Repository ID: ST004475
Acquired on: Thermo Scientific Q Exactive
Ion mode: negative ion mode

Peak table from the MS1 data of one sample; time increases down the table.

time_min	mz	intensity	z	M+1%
3.00	149.045	8.1e4	-	-
3.00	238.088	6.9e4	-	-
3.00	279.094	6.4e4	-	-
3.00	209.012	5.9e4	-	-
3.00	156.030	5.8e4	-	-
3.00	157.014	5.6e4	-	-
3.00	130.059	4.9e4	-	-
3.00	132.030	4.6e4	-	-
3.00	72.017	4.6e4	-	-
3.00	229.144	3.9e4	-	-
3.00	259.082	3.4e4	-	-
3.01	105.019	2.8e5	-	-
3.01	127.076	1.4e5	-	-
3.01	221.066	1.1e5	-	-
3.01	173.093	1.1e5	-	-
3.01	179.056	1.1e5	-	-
3.01	199.038	1.1e5	-	-
3.01	181.014	1.0e5	-	-
3.01	215.056	1.0e5	-	-
3.01	249.098	8.6e4	-	-
3.01	245.114	6.6e4	-	-
3.01	228.088	5.7e4	-	-
3.01	181.017	5.3e4	-	-
3.01	215.067	4.7e4	-	-
3.01	127.051	4.2e4	-	-
3.01	286.141	3.6e4	-	-
3.01	243.087	3.2e4	-	-
3.01	113.036	3.2e4	-	-
3.01	303.108	3.2e4	-	-
3.02	202.072	3.5e5	-	-
3.02	173.082	3.4e5	-	-
3.02	171.066	2.9e5	-	-
3.02	125.007	2.8e5	-	-
3.02	201.077	2.7e5	-	-
3.02	238.039	2.6e5	-	-
3.02	191.020	2.5e5	-	-
3.02	252.055	2.2e5	-	-
3.02	157.050	2.2e5	-	-
3.02	360.071	2.1e5	-	-
3.02	184.025	1.8e5	-	-
3.02	184.958	1.8e5	-	-
3.02	99.006	1.7e5	-	-
3.02	217.072	1.6e5	-	-
3.02	350.109	1.5e5	-	-
3.02	203.056	1.5e5	-	-
3.02	203.092	1.4e5	-	-
3.02	349.080	1.4e5	-	-
3.02	143.035	1.4e5	-	-
3.02	94.030	1.3e5	-	-
3.02	195.033	1.1e5	-	-
3.02	278.070	1.0e5	-	-
3.02	261.098	9.4e4	-	-
3.02	182.009	9.2e4	-	-
3.02	201.113	9.2e4	-	-
3.02	201.040	8.7e4	-	-
3.02	238.091	8.6e4	-	-
3.02	80.965	8.2e4	-	-
3.02	210.008	8.0e4	-	-
3.02	527.133	7.2e4	-	-
3.02	86.025	7.2e4	-	-
3.02	235.082	6.9e4	-	-
3.02	167.002	6.1e4	-	-
3.02	126.020	5.6e4	-	-
3.02	239.023	5.4e4	-	-
3.02	349.038	5.0e4	-	-
3.02	137.987	4.9e4	-	-
3.02	262.002	4.7e4	-	-
3.02	250.039	4.7e4	-	-
3.02	155.108	4.6e4	-	-
3.02	299.092	4.6e4	-	-
3.02	120.987	4.6e4	-	-
3.02	155.046	4.4e4	-	-
3.02	245.066	4.4e4	-	-
3.02	250.068	4.3e4	-	-
3.02	268.049	4.2e4	-	-
3.02	276.054	4.2e4	-	-
3.02	217.035	4.0e4	-	-
3.02	287.034	3.9e4	-	-
3.02	148.024	3.8e4	-	-
3.02	223.064	3.8e4	-	-
3.02	206.049	3.6e4	-	-
3.02	378.101	3.3e4	-	-
3.03	96.960	3.0e5	-	-
3.03	189.077	2.5e5	-	-
3.03	96.045	2.4e5	-	-
3.03	207.051	2.1e5	-	-
3.03	185.022	2.0e5	-	-
3.03	191.056	1.7e5	-	-
3.03	154.966	1.4e5	-	-
3.03	124.991	1.3e5	-	-
3.03	263.113	9.7e4	-	-
3.03	259.073	9.6e4	-	-
3.03	187.025	9.3e4	-	-
3.03	247.082	9.1e4	-	-
3.03	220.028	9.0e4	-	-
3.03	213.077	7.9e4	-	-
3.03	142.051	7.3e4	-	-
3.03	141.056	7.0e4	-	-
3.03	194.997	6.2e4	-	-
3.03	182.046	5.7e4	-	-
3.03	273.098	4.8e4	-	-
3.03	215.129	4.7e4	-	-
3.03	157.037	3.8e4	-	-
3.03	170.046	3.7e4	-	-
3.04	118.014	1.5e5	-	-
3.04	150.023	1.2e5	-	-
3.04	133.014	6.7e4	-	-
3.04	233.066	6.0e4	-	-
3.04	259.130	6.0e4	-	-
3.04	166.018	5.8e4	-	-
3.04	200.986	4.0e4	-	-
3.04	219.051	4.0e4	-	-
3.04	296.081	3.4e4	-	-
3.05	254.034	2.1e5	-	-
3.05	114.020	9.5e4	-	-
3.05	162.049	7.9e4	-	-
3.05	207.955	5.8e4	-	-
3.05	246.005	4.8e4	-	-
3.05	209.030	4.8e4	-	-
3.05	160.069	4.7e4	-	-
3.05	155.035	3.9e4	-	-
3.06	130.135	3.5e5	-	-
3.06	101.061	1.9e5	-	-
3.06	158.009	1.9e5	-	-
3.06	99.045	1.9e5	-	-
3.06	177.040	9.1e4	-	-
3.06	233.155	7.3e4	-	-
3.06	259.057	7.0e4	-	-
3.06	224.131	7.0e4	-	-
3.06	161.009	6.8e4	-	-
3.06	97.029	6.7e4	-	-
3.06	225.023	5.8e4	-	-
3.06	279.233	4.1e4	-	-
3.06	371.020	3.6e4	-	-
3.06	96.977	3.5e4	-	-
3.07	147.030	2.0e5	-	-
3.07	182.997	1.0e5	-	-
3.07	121.972	7.9e4	-	-
3.07	76.970	7.4e4	-	-
3.07	116.043	6.6e4	-	-
3.07	229.108	5.6e4	-	-
3.07	118.970	5.3e4	-	-
3.07	138.056	4.5e4	-	-
3.07	120.979	3.8e4	-	-
3.07	144.075	3.4e4	-	-
3.08	135.895	1.4e5	-	-
3.08	95.980	5.4e4	-	-
3.09	114.936	2.5e5	-	-
3.10	137.892	4.5e4	-	-
3.11	87.045	2.2e5	-	-
3.11	132.900	6.4e4	-	-
3.11	127.015	3.1e4	-	-
3.12	78.919	5.0e4	-	-
3.13	294.179	3.3e4	-	-
3.16	196.011	6.0e4	-	-
3.16	379.197	3.4e4	-	-
3.18	82.030	1.6e5	-	-
3.18	188.046	4.8e4	-	-
3.18	119.947	4.5e4	-	-
3.18	519.347	3.4e4	-	-
3.19	312.172	1.0e5	-	-
3.19	83.001	6.0e4	-	-
3.19	83.050	4.3e4	-	-
3.20	226.075	1.8e5	-	-
3.20	241.217	5.6e4	-	-
3.20	390.294	3.7e4	-	-
3.20	113.989	3.5e4	-	-
3.21	297.153	2.8e5	1	17
3.21	227.202	1.1e5	-	-
3.21	299.201	9.5e4	-	-
3.21	297.243	8.0e4	-	-
3.21	339.200	7.9e4	-	-
3.21	198.954	7.7e4	-	-
3.21	211.134	5.6e4	-	-
3.21	236.096	4.7e4	-	-
3.21	177.092	4.6e4	-	-
3.21	313.165	3.7e4	-	-
3.21	110.976	3.5e4	-	-
3.21	285.134	3.3e4	-	-
3.21	170.082	3.2e4	-	-
3.21	242.961	3.2e4	-	-
3.21	170.080	3.1e4	-	-
3.22	131.084	2.1e5	-	-
3.22	241.144	3.1e4	-	-
3.22	209.060	3.1e4	-	-
3.23	131.071	1.5e5	-	-
3.23	196.054	4.8e4	-	-
3.23	130.957	4.1e4	-	-
3.24	430.390	8.7e4	1	28
3.24	206.942	5.4e4	-	-
3.24	271.228	5.0e4	-	-
3.24	92.928	3.9e4	-	-
3.24	195.906	3.8e4	-	-
3.25	159.939	1.8e5	-	-
3.25	120.035	4.2e4	-	-
3.25	158.127	3.8e4	-	-
3.26	194.906	2.1e5	-	-
3.26	273.053	1.3e5	-	-
3.26	269.248	4.0e4	-	-
3.26	258.921	3.5e4	-	-
